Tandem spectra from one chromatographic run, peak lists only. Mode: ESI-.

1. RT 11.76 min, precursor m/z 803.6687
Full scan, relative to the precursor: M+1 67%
61.0011, 13; 78.9579, 100; 122.1285, 5; 168.0423, 73; 302.2359, 8;
336.7482, 5; 387.7360, 6; 738.9508, 5; 803.6647, 12

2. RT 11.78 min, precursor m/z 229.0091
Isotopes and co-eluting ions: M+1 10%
229.0094, 100

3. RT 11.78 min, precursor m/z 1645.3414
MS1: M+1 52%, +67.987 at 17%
168.0424, 100; 169.0461, 4; 214.7931, 13; 214.8187, 4; 771.6401, 65;
772.6429, 41; 797.6553, 61; 798.6564, 42

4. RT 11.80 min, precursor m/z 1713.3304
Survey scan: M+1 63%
141.1257, 16; 146.7994, 15; 168.0428, 59; 222.8199, 15; 353.5876, 14;
771.6352, 100; 772.6471, 73; 797.6605, 90; 798.6581, 84; 923.7574, 14

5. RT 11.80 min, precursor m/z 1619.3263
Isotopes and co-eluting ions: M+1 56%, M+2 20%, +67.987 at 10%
168.0426, 78; 771.6401, 100; 772.6428, 66

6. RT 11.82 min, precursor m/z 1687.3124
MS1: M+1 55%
168.0424, 71; 215.6910, 7; 232.9329, 7; 285.0126, 7; 570.1716, 11;
713.2957, 7; 771.6395, 100; 772.6412, 63; 1634.1038, 8

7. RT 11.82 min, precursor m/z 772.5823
61.0060, 3; 78.9579, 100; 168.0423, 60; 169.0463, 5

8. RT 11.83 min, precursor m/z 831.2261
61.0019, 36; 77.9162, 16; 78.9578, 100; 152.1230, 14; 168.0426, 88;
302.2392, 24; 454.1950, 16; 666.6580, 15; 703.3769, 16; 771.6319, 62

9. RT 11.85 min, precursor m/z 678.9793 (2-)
61.0094, 8; 139.2941, 4; 166.9918, 100; 181.3867, 5; 214.7603, 38;
237.9963, 5; 274.1721, 4; 314.9868, 21; 565.2528, 4; 678.9814, 12

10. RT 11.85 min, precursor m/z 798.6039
61.0006, 4; 61.0039, 4; 78.9579, 100; 131.0445, 3; 168.0424, 56;
169.0454, 4; 281.2482, 6; 302.2383, 7; 337.3116, 7; 386.2589, 3

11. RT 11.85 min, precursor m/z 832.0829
61.0022, 16; 78.9578, 100; 128.8882, 8; 168.0423, 88; 202.1937, 8;
231.1217, 8; 302.2357, 11; 771.6439, 35

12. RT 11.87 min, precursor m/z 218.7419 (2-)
61.0041, 46; 70.7576, 27; 154.9917, 34; 162.8054, 24; 165.0107, 26;
170.9876, 64; 178.9926, 69; 190.9922, 27; 198.9819, 100; 198.9998, 95

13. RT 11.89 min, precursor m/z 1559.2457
118.8656, 3; 140.0109, 4; 168.0425, 6; 281.2493, 11; 283.2643, 39;
309.2798, 100; 311.2962, 8; 771.6316, 7; 772.5917, 14; 1385.7140, 3

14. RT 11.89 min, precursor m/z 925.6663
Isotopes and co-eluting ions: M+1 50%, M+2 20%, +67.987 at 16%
112.9844, 100; 459.0612, 10; 492.2193, 11; 915.8154, 15

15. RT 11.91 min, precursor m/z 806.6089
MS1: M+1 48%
61.0052, 41; 78.9582, 13; 79.9339, 12; 114.0490, 14; 183.1250, 15;
359.2940, 100; 751.8412, 16

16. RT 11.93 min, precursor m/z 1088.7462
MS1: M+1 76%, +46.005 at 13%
101.0713, 35; 143.1184, 47; 155.0822, 65; 183.1133, 27; 186.1247, 38;
197.1290, 100; 282.1830, 38; 453.7030, 23; 893.5997, 36; 1088.7402, 48

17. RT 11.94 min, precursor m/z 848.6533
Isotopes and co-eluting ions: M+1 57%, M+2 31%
61.0045, 21; 61.9872, 100; 78.9577, 15; 86.9272, 11; 133.9835, 11;
168.0417, 13; 502.5367, 10; 616.0623, 11; 776.4454, 12

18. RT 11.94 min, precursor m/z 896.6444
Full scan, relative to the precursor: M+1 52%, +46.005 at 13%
68.9946, 45; 103.1074, 7; 112.9846, 100; 203.7944, 6

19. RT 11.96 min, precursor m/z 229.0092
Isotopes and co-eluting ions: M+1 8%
229.0091, 100

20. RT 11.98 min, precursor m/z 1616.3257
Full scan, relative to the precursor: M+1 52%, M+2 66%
132.4124, 16; 157.6627, 22; 168.0428, 100; 176.8167, 18; 231.5650, 17;
507.1413, 18; 651.7264, 20; 717.1829, 20; 771.6349, 100; 772.6421, 91

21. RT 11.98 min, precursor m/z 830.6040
59.0127, 100; 61.0006, 28; 71.0126, 52; 89.0234, 93; 101.0234, 49;
113.0234, 23; 119.0336, 26; 279.2336, 57; 327.2319, 23; 621.5945, 22

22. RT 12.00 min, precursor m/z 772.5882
61.0065, 4; 78.9580, 100; 168.0426, 63; 169.0459, 4; 283.2656, 4;
309.2805, 13

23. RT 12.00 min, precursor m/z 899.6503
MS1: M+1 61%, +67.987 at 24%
63.0962, 11; 68.9944, 12; 79.9571, 12; 85.1047, 12; 98.9787, 10;
111.9414, 13; 112.9846, 100; 113.8664, 13; 691.3204, 14

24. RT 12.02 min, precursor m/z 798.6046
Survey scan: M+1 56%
61.0046, 14; 78.9580, 100; 93.9459, 7; 168.0423, 55; 169.0460, 8;
192.0269, 8; 279.2330, 77; 302.1857, 11; 339.3267, 21

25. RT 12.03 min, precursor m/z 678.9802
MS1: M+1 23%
61.0031, 4; 61.0062, 8; 166.9919, 100; 314.9851, 16; 329.7991, 3;
678.9764, 12

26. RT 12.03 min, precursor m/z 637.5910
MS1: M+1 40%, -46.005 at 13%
61.0064, 100; 64.0387, 44; 64.0425, 47; 214.7646, 97; 221.1249, 42;
262.9334, 49; 298.8807, 50; 302.2369, 66; 591.5811, 49

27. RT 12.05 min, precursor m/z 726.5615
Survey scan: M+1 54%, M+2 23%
61.0012, 29; 131.9411, 12; 203.1805, 14; 219.0657, 100; 247.1337, 14;
263.3141, 13; 341.0294, 15; 702.6047, 16; 711.5290, 60

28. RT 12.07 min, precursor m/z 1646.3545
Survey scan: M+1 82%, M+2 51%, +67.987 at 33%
168.0424, 57; 785.6544, 100

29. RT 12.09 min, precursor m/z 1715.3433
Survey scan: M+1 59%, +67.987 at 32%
168.0423, 53; 191.3120, 9; 198.7270, 9; 205.9126, 9; 226.5980, 9;
302.2761, 12; 314.9713, 11; 399.0207, 11; 785.6530, 100; 786.6638, 51

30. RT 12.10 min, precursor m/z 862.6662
61.0072, 78; 61.9872, 46; 85.9433, 47; 132.9166, 50; 213.0134, 100

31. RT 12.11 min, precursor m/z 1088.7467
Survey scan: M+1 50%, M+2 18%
143.1182, 44; 155.0818, 32; 197.1295, 38; 256.2031, 20; 302.2365, 15;
508.3516, 18; 680.5150, 17; 784.5433, 15; 893.6124, 43; 1088.7415, 100

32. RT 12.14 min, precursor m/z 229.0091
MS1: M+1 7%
229.0091, 100

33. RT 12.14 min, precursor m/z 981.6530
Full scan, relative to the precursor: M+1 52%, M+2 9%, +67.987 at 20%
70.4301, 8; 77.9777, 8; 91.6858, 8; 112.9844, 100; 156.5743, 9

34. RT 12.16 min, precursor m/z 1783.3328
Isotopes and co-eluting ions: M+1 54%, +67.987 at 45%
156.2350, 64; 163.0189, 58; 168.0426, 63; 208.5597, 53; 302.1930, 100;
589.4686, 60; 785.6497, 71; 1086.8625, 60

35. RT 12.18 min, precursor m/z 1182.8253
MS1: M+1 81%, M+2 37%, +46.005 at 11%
160.3509, 73; 165.4223, 86; 272.2166, 100; 294.7938, 83; 454.5780, 82;
932.6906, 93

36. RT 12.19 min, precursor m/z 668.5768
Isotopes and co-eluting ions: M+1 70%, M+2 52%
51.9061, 40; 61.0010, 95; 61.0042, 45; 302.2329, 100; 396.3499, 50

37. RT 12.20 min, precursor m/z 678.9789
61.0033, 3; 61.0064, 8; 72.9861, 4; 166.9918, 100; 203.8566, 3;
228.7832, 3; 314.9874, 17; 453.1973, 4; 632.6015, 5; 678.9773, 12

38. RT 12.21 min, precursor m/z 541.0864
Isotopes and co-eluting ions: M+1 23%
60.9184, 6; 60.9215, 9; 62.0722, 6; 119.9876, 5; 173.9007, 5;
195.0233, 10; 213.0142, 81; 215.0573, 46; 497.0963, 100; 520.7054, 6

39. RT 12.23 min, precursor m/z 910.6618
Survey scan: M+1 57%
68.9946, 46; 71.8961, 12; 103.0392, 11; 112.9844, 100; 252.8887, 13;
302.1841, 20; 567.2346, 13

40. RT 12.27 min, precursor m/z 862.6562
61.0039, 53; 61.0067, 56; 213.0148, 100; 347.3615, 48

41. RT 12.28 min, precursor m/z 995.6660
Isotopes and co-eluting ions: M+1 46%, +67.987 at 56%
112.9845, 100; 345.1159, 18; 355.0313, 24; 470.0618, 22

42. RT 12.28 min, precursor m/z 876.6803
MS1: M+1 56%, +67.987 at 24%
61.0035, 17; 61.9873, 100; 288.1609, 14; 302.2411, 25

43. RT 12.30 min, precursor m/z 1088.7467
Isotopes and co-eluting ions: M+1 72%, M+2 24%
144.1025, 32; 155.0818, 66; 186.1245, 28; 189.8055, 26; 197.1294, 100;
256.2041, 63; 531.6110, 26; 701.1610, 26; 893.6204, 57; 1088.7457, 47

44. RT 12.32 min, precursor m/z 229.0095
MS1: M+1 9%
229.0095, 100

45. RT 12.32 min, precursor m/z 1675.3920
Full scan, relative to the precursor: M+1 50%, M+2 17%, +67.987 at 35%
168.0426, 77; 302.1912, 4; 799.6714, 100; 800.6768, 68

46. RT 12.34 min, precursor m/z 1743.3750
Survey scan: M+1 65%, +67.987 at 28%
128.1902, 7; 168.0427, 70; 204.2726, 7; 291.5438, 8; 302.2373, 13;
433.9668, 8; 799.6745, 100; 800.6765, 63; 937.0825, 9; 1482.6941, 9

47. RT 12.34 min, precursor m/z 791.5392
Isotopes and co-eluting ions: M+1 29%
158.0031, 36; 216.0721, 66; 216.0977, 100; 462.9946, 29

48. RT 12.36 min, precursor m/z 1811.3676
131.4476, 34; 150.8188, 32; 168.0437, 65; 288.4593, 35; 289.8316, 37;
460.8177, 31; 587.3418, 34; 799.6693, 100; 800.6772, 54

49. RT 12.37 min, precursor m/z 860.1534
61.0015, 13; 61.0046, 7; 78.9580, 100; 137.0020, 7; 168.0425, 80;
246.8129, 7; 302.1940, 15; 733.4496, 7; 799.6647, 32; 800.6781, 14

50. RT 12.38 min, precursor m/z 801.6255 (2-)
61.0052, 5; 78.9579, 100; 80.9621, 5; 168.0424, 55; 169.0462, 10

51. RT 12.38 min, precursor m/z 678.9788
61.0034, 9; 90.9094, 4; 149.0734, 5; 166.9919, 100; 314.9864, 21;
678.9802, 7

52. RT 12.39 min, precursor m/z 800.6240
61.0062, 4; 78.9579, 100; 168.0424, 56

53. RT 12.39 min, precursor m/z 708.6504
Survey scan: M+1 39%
61.0012, 100; 284.2559, 74; 461.3187, 78

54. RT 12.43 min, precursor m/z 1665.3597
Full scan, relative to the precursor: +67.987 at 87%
168.0426, 88; 193.1604, 24; 222.8198, 24; 286.9051, 23; 302.2323, 70;
303.2329, 32; 623.4201, 28; 743.6194, 27; 799.6727, 100; 800.6707, 92

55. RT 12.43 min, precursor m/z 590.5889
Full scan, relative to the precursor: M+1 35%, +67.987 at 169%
61.0081, 13; 61.0114, 10; 79.9544, 6; 255.8129, 7; 266.2481, 20;
268.2648, 54; 491.4226, 7; 532.9943, 6; 590.5881, 100

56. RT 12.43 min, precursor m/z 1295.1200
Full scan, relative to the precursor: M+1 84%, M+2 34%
103.9187, 30; 707.5092, 46; 753.6719, 36; 1295.1116, 100

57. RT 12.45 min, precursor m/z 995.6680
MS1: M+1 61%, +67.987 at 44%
93.1042, 9; 112.9847, 100; 145.9742, 9; 363.1628, 10; 703.6703, 11;
810.9338, 10

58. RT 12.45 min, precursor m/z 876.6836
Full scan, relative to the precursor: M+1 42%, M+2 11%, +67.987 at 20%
61.0044, 12; 61.0074, 14; 61.9873, 100; 82.0109, 7; 219.8867, 8;
329.1563, 9; 481.0487, 8

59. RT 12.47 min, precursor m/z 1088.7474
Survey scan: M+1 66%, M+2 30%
101.0710, 47; 143.1181, 70; 155.0821, 54; 157.1350, 33; 197.1291, 100;
256.2025, 43; 524.4055, 35; 703.3732, 34; 1008.8068, 38; 1088.7540, 40

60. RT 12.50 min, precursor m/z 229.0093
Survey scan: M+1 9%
229.0091, 100

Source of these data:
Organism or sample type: Mus musculus
Mass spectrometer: Thermo Q Exactive HF-X Orbitrap
Preparation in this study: Flash-frozen liver crushed, extracted with water/methanol/MTBE with EquiSplash internal standard, reconstituted in IPA; RP C18 BEH LC, positive/negative switching, top 5 DDA on Q Exactive.
Material: liver
Method: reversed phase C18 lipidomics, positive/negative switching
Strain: C57BL/6J
Genotype: wild type
Extract: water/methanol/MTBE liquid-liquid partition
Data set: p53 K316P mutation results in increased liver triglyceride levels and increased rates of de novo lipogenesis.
